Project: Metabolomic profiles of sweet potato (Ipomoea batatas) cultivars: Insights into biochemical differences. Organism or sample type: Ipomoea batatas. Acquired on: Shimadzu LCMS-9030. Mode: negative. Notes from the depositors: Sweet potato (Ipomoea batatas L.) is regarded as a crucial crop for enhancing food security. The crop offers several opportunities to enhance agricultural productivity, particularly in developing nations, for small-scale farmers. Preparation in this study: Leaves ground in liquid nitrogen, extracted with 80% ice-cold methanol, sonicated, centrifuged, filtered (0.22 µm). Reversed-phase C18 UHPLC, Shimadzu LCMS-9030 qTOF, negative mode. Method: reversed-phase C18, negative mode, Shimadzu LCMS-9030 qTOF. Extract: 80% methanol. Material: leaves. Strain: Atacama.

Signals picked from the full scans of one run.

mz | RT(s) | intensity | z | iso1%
613.1339 | 215 | 1.4e3 | - | -
738.1675 | 215 | 1.3e3 | - | -
353.4812 | 215 | 1.1e3 | - | -
734.1436 | 215 | 1.1e3 | - | -
739.1739 | 215 | 1.0e3 | - | -
907.1952 | 215 | 1.8e3 | - | -
601.1422 | 215 | 1.5e3 | 1 | 39
297.0980 | 215 | 1.4e3 | - | -
354.4319 | 215 | 1.2e3 | - | -
627.1056 | 215 | 1.1e3 | - | -
509.1307 | 215 | 3.5e3 | 1 | 31
293.0862 | 215 | 1.6e3 | - | -
385.1510 | 215 | 2.5e3 | - | -
269.0819 | 215 | 1.7e3 | - | -
475.1452 | 215 | 1.7e3 | - | -
223.5300 | 215 | 1.5e3 | - | -
267.0664 | 215 | 1.4e3 | - | -
652.1663 | 215 | 1.1e3 | - | -
564.1450 | 215 | 1.1e3 | - | -
887.2223 | 216 | 3.3e3 | - | -
349.0967 | 216 | 2.1e3 | - | -
393.0390 | 216 | 2.1e3 | - | -
650.1519 | 216 | 1.7e3 | - | -
359.0766 | 216 | 1.5e3 | - | -
666.1484 | 216 | 1.5e3 | - | -
631.1353 | 216 | 1.1e3 | - | -
224.0282 | 216 | 1.1e3 | - | -
908.1988 | 216 | 1.1e3 | - | -
517.1548 | 216 | 1.1e3 | - | -
651.1042 | 216 | 1.1e3 | - | -
681.1120 | 216 | 1.3e3 | - | -
448.0688 | 216 | 1.2e3 | - | -
631.0809 | 216 | 1.6e3 | - | -
345.0982 | 216 | 1.5e3 | - | -
872.2161 | 216 | 1.3e3 | - | -
892.2074 | 216 | 1.2e3 | - | -
807.1388 | 216 | 1.2e3 | - | -
823.2128 | 216 | 1.2e3 | - | -
274.0722 | 216 | 1.1e3 | - | -
756.1756 | 216 | 1.1e3 | - | -
827.2203 | 216 | 1.0e3 | - | -
455.0996 | 216 | 1.9e3 | - | -
888.2277 | 216 | 1.5e3 | - | -
274.0108 | 216 | 1.4e3 | - | -
295.0830 | 216 | 1.3e3 | - | -
902.1778 | 216 | 1.1e3 | - | -
357.0601 | 216 | 1.1e3 | - | -
423.1341 | 216 | 3.2e3 | - | -
466.1475 | 216 | 3.0e3 | - | -
889.1854 | 216 | 2.3e3 | - | -
816.1720 | 216 | 2.3e3 | - | -
437.1461 | 216 | 1.9e3 | - | -
824.2079 | 216 | 1.7e3 | - | -
490.0943 | 216 | 1.7e3 | 2 | 32
447.1514 | 216 | 1.6e3 | - | -
635.1577 | 216 | 1.0e3 | - | -
891.1995 | 217 | 2.5e3 | - | -
433.2082 | 217 | 1.9e3 | - | -
391.1409 | 217 | 1.7e3 | - | -
471.1009 | 217 | 1.7e3 | - | -
825.2081 | 217 | 1.6e3 | 1 | 60
765.1889 | 217 | 1.5e3 | - | -
393.1769 | 217 | 1.2e3 | - | -
857.1785 | 217 | 1.1e3 | - | -
377.1248 | 217 | 1.0e3 | - | -
805.1309 | 217 | 2.7e3 | 1 | 47
295.0495 | 217 | 2.5e3 | - | -
997.2676 | 217 | 2.3e3 | 1 | 47
851.2090 | 217 | 2.1e3 | 1 | 56
651.1577 | 217 | 1.3e3 | - | -
599.1040 | 217 | 1.3e3 | - | -
569.0901 | 217 | 1.1e3 | - | -
703.1537 | 217 | 3.0e3 | - | -
770.2084 | 217 | 2.0e3 | - | -
489.0911 | 217 | 3.5e3 | 2 | 47
435.0951 | 217 | 3.1e3 | 1 | 30
855.1678 | 217 | 2.1e3 | 1 | 43
829.1888 | 217 | 1.8e3 | 1 | 58
567.0931 | 217 | 1.7e3 | - | -
598.1309 | 217 | 1.1e3 | 1 | 55
389.0884 | 218 | 2.6e3 | 1 | 29
643.1122 | 218 | 1.6e3 | - | -
699.1611 | 218 | 1.4e3 | 1 | 58
137.0238 | 218 | 1.2e3 | - | -
532.6539 | 218 | 1.2e3 | - | -
545.1408 | 218 | 3.3e3 | - | -
901.1721 | 218 | 1.9e3 | - | -
694.1569 | 218 | 1.5e3 | - | -
704.1557 | 218 | 1.3e3 | - | -
338.9691 | 218 | 1.2e3 | - | -
871.2209 | 218 | 2.7e3 | - | -
874.2176 | 218 | 2.4e3 | - | -
471.1059 | 218 | 2.0e3 | - | -
799.1751 | 218 | 1.0e3 | - | -
769.2054 | 218 | 4.3e3 | - | -
597.1273 | 218 | 2.5e3 | - | -
531.6225 | 218 | 1.4e3 | - | -
746.2385 | 218 | 1.1e3 | - | -
913.2028 | 218 | 1.1e3 | - | -
383.0991 | 218 | 3.2e3 | 1 | 31
641.1164 | 218 | 3.0e3 | - | -
551.1782 | 218 | 2.5e3 | - | -
555.1148 | 218 | 2.3e3 | 1 | 43
527.1043 | 218 | 1.4e3 | - | -
381.0824 | 218 | 1.3e3 | - | -
774.1910 | 218 | 1.2e3 | - | -
767.2105 | 218 | 1.1e3 | - | -
919.2606 | 219 | 2.8e3 | 1 | 42
777.2622 | 219 | 2.2e3 | - | -
741.2621 | 219 | 1.9e3 | 1 | 46
875.2182 | 219 | 1.7e3 | 1 | 44
979.2226 | 219 | 1.7e3 | - | -
399.1304 | 219 | 1.5e3 | - | -
978.2129 | 219 | 1.5e3 | - | -
639.1558 | 219 | 1.4e3 | - | -
195.0295 | 219 | 1.1e3 | - | -
943.2806 | 219 | 1.1e3 | - | -
735.1837 | 219 | 1.0e3 | - | -
745.2357 | 219 | 2.8e3 | - | -
487.0908 | 219 | 2.0e3 | - | -
569.1240 | 219 | 1.7e3 | 1 | 38
557.0616 | 219 | 1.5e3 | - | -
947.2459 | 219 | 1.4e3 | - | -
866.2165 | 219 | 1.2e3 | - | -
775.1807 | 219 | 1.1e3 | - | -
361.1507 | 219 | 1.1e3 | - | -
727.1180 | 219 | 2.4e3 | 1 | 51
191.0188 | 219 | 2.0e3 | - | -
642.1203 | 219 | 1.5e3 | - | -
417.1161 | 219 | 1.2e3 | - | -
425.1410 | 219 | 1.0e3 | - | -
469.1462 | 219 | 2.6e3 | - | -
342.0945 | 219 | 2.0e3 | - | -
968.2416 | 219 | 2.0e3 | 1 | 54
351.1293 | 219 | 1.6e3 | - | -
167.0344 | 219 | 1.1e3 | - | -
975.2436 | 219 | 1.0e3 | - | -
535.1335 | 220 | 2.7e3 | - | -
778.2655 | 220 | 1.1e3 | - | -
501.1596 | 220 | 1.1e3 | - | -
387.6177 | 220 | 1.0e3 | - | -
485.1388 | 220 | 4.0e3 | 1 | 22
773.1969 | 220 | 3.6e3 | - | -
919.2765 | 220 | 2.1e3 | - | -
517.1243 | 220 | 1.4e3 | - | -
507.1153 | 220 | 1.3e3 | - | -
343.0889 | 220 | 1.3e3 | - | -
689.1362 | 220 | 1.1e3 | - | -
371.0776 | 220 | 4.1e3 | - | -
767.2413 | 220 | 1.9e3 | - | -
941.2699 | 220 | 1.9e3 | 1 | 59
388.1372 | 220 | 1.2e3 | - | -
921.2125 | 220 | 1.0e3 | - | -
967.2399 | 220 | 3.6e3 | - | -
759.2653 | 220 | 3.3e3 | 1 | 42
601.1383 | 220 | 1.9e3 | - | -
551.1408 | 220 | 1.5e3 | - | -
535.2048 | 220 | 1.2e3 | - | -
569.6261 | 220 | 1.1e3 | - | -
474.1346 | 220 | 1.1e3 | - | -
411.1329 | 220 | 1.1e3 | - | -
425.1128 | 220 | 2.6e3 | - | -
601.1454 | 220 | 2.1e3 | - | -
571.0772 | 220 | 1.8e3 | - | -
531.7560 | 220 | 1.3e3 | - | -
531.0699 | 220 | 1.2e3 | - | -
911.1979 | 220 | 1.1e3 | - | -
692.1567 | 221 | 1.8e3 | - | -
577.1577 | 221 | 1.6e3 | - | -
733.1649 | 221 | 1.6e3 | - | -
872.2264 | 221 | 1.1e3 | - | -
439.0839 | 221 | 1.0e3 | - | -
554.1041 | 221 | 2.4e3 | - | -
379.0678 | 221 | 1.2e3 | - | -
621.1481 | 221 | 1.2e3 | - | -
473.1305 | 221 | 3.8e3 | - | -
629.0877 | 221 | 3.6e3 | 1 | 30
965.2572 | 221 | 2.9e3 | 1 | 45
755.2785 | 221 | 2.6e3 | 1 | 46
471.1515 | 221 | 2.1e3 | - | -
638.2462 | 221 | 1.9e3 | 1 | 37
835.2117 | 221 | 1.7e3 | - | -
517.1337 | 221 | 1.6e3 | - | -
726.1770 | 221 | 1.3e3 | - | -
719.1487 | 221 | 1.2e3 | - | -
747.1780 | 221 | 1.1e3 | - | -
903.2225 | 221 | 1.1e3 | - | -
630.1504 | 221 | 1.0e3 | - | -
206.0821 | 221 | 2.6e3 | - | -
265.0104 | 221 | 1.6e3 | - | -
727.2463 | 221 | 1.6e3 | 1 | 40
625.0442 | 221 | 1.4e3 | - | -
761.1987 | 221 | 1.2e3 | - | -
925.1689 | 221 | 1.1e3 | - | -
735.2131 | 221 | 1.1e3 | - | -
514.1340 | 222 | 2.4e3 | - | -
591.1356 | 222 | 1.3e3 | - | -
511.1090 | 222 | 1.2e3 | - | -
505.1009 | 222 | 1.1e3 | - | -
841.2071 | 222 | 3.5e3 | - | -
